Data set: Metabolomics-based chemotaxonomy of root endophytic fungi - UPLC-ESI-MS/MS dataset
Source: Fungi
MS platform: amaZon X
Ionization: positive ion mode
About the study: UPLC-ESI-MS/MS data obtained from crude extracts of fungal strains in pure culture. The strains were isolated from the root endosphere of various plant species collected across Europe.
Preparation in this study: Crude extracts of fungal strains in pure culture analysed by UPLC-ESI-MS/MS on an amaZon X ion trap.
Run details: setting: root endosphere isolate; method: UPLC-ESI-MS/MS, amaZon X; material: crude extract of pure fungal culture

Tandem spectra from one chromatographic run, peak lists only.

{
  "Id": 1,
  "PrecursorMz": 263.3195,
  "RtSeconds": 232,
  "ms2": [[131.085, 0.15], [135.115, 0.13], [137.048, 0.19], [143.098, 0.18], [145.090, 0.17], [149.141, 0.11], [157.072, 0.22], [159.078, 0.18], [161.132, 0.43], [163.086, 0.17], [171.147, 0.31], [173.084, 0.25], [177.035, 0.34], [181.100, 0.15], [185.104, 0.14], [187.107, 0.12], [189.065, 0.34], [199.146, 0.46], [203.039, 0.21], [207.103, 0.29], [209.106, 0.22], [215.085, 0.12], [217.133, 0.28], [220.091, 0.20], [227.063, 1.00], [243.088, 0.36], [244.108, 0.14], [245.107, 0.93]]
}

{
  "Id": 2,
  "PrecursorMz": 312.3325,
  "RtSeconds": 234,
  "ms2": [[143.084, 0.06], [145.020, 0.25], [174.968, 0.07], [177.064, 0.32], [187.775, 0.06], [188.054, 0.24], [189.001, 0.05], [193.114, 0.07], [206.001, 0.05], [212.147, 0.04], [243.185, 0.05], [249.047, 0.12], [250.084, 0.04], [251.028, 0.06], [254.983, 0.12], [257.151, 0.05], [275.084, 0.22], [277.108, 0.08], [283.042, 0.06], [284.119, 0.06], [293.044, 1.00], [294.015, 0.13], [294.747, 0.04], [295.001, 0.18], [295.293, 0.06]]
}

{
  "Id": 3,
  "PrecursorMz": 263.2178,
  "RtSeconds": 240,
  "ms2": [[119.119, 0.19], [131.122, 0.17], [143.071, 0.29], [145.076, 0.22], [157.042, 0.24], [159.115, 0.25], [161.014, 0.31], [163.117, 0.20], [171.083, 0.14], [173.137, 0.34], [175.011, 0.15], [177.031, 0.32], [181.056, 0.12], [185.144, 0.22], [189.064, 0.55], [199.135, 0.55], [201.106, 0.19], [203.066, 0.19], [205.095, 0.14], [207.052, 0.44], [209.114, 0.12], [217.121, 0.34], [227.039, 0.53], [233.964, 0.13], [235.132, 0.37], [243.094, 0.14], [244.017, 0.20], [245.091, 1.00]]
}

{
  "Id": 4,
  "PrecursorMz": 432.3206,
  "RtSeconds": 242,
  "ms2": [[403.097, 0.49], [404.145, 0.05], [413.092, 0.07], [415.200, 1.00], [416.191, 0.15]]
}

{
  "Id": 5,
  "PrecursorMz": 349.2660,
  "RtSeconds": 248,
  "ms2": [[233.057, 1.00], [234.059, 0.13], [258.995, 0.05], [275.036, 0.05], [316.037, 0.05], [317.042, 0.24], [318.057, 0.05], [331.054, 0.39], [332.089, 0.09]]
}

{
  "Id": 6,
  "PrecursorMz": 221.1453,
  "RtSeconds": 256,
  "ms2": [[109.050, 0.15], [111.062, 1.00], [118.084, 0.16], [119.071, 0.16], [121.049, 0.08], [135.127, 0.22], [147.053, 0.13], [150.866, 0.24], [153.082, 0.40], [157.022, 0.23], [159.147, 0.15], [161.084, 0.09], [165.034, 0.10], [173.116, 0.10], [175.043, 0.12], [177.066, 0.53], [178.115, 0.11], [178.990, 0.09], [185.176, 0.21], [190.803, 0.07], [191.076, 0.87], [191.986, 0.07], [193.048, 0.28], [195.085, 0.08], [200.889, 0.47], [203.122, 0.27], [203.231, 0.09]]
}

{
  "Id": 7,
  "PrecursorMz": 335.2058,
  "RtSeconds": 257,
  "ms2": [[179.033, 0.83], [179.969, 0.07], [191.014, 0.05], [217.048, 0.05], [219.045, 0.05], [233.040, 0.18], [253.025, 0.58], [253.986, 0.06], [259.010, 0.05], [260.970, 0.11], [278.976, 0.27], [297.009, 1.00], [298.012, 0.11], [317.041, 0.22], [318.070, 0.05]]
}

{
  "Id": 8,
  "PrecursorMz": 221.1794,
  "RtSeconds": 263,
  "ms2": [[104.958, 0.17], [107.084, 0.11], [111.043, 1.00], [119.084, 0.06], [121.147, 0.47], [137.083, 0.63], [149.126, 0.48], [160.114, 0.08], [162.958, 0.05], [177.085, 0.13], [180.897, 0.18], [191.083, 0.31], [193.161, 0.46]]
}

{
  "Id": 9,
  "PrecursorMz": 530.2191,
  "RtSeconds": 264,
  "ms2": [[275.123, 0.16], [276.037, 0.11], [276.956, 0.07], [278.933, 0.15], [291.105, 0.10], [307.368, 0.07], [385.969, 0.13], [414.959, 0.94], [415.957, 0.27], [435.397, 0.08], [441.107, 0.07], [454.026, 0.25], [454.992, 0.27], [455.780, 0.07], [458.972, 0.07], [466.136, 0.09], [472.002, 1.00], [472.950, 0.32], [478.952, 0.10], [494.046, 0.29], [494.944, 0.17], [496.102, 0.09], [496.921, 0.06], [511.107, 0.18], [511.999, 0.45], [512.722, 0.17], [513.021, 0.74], [513.987, 0.09]]
}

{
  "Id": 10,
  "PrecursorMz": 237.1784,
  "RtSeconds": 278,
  "ms2": [[118.095, 0.20], [177.094, 0.06], [191.078, 0.14], [193.041, 0.22], [219.038, 1.00]]
}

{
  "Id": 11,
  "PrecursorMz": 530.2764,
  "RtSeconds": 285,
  "ms2": [[205.025, 0.07], [221.026, 0.14], [278.945, 0.08], [308.944, 0.11], [345.966, 0.09], [355.978, 0.06], [358.047, 0.11], [392.121, 0.06], [414.963, 0.74], [416.063, 0.13], [438.048, 0.06], [438.932, 0.14], [443.035, 0.06], [454.025, 0.28], [454.967, 1.00], [455.940, 0.21], [456.996, 0.06], [466.018, 0.17], [472.012, 0.52], [472.977, 0.17], [478.967, 0.52], [479.998, 0.08], [494.028, 0.40], [494.967, 0.20], [510.973, 0.17], [512.003, 0.80], [513.049, 0.82], [514.084, 0.23]]
}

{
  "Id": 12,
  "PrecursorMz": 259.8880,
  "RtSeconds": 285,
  "ms2": [[129.169, 0.48], [157.178, 0.92], [173.904, 0.35], [174.068, 0.42], [175.021, 0.17], [183.897, 0.89], [195.022, 0.38], [201.146, 0.19], [202.880, 0.53], [211.115, 0.21], [213.040, 0.93], [227.111, 0.12], [228.084, 0.50], [242.241, 0.21], [243.146, 0.52], [244.895, 0.20], [253.805, 1.00]]
}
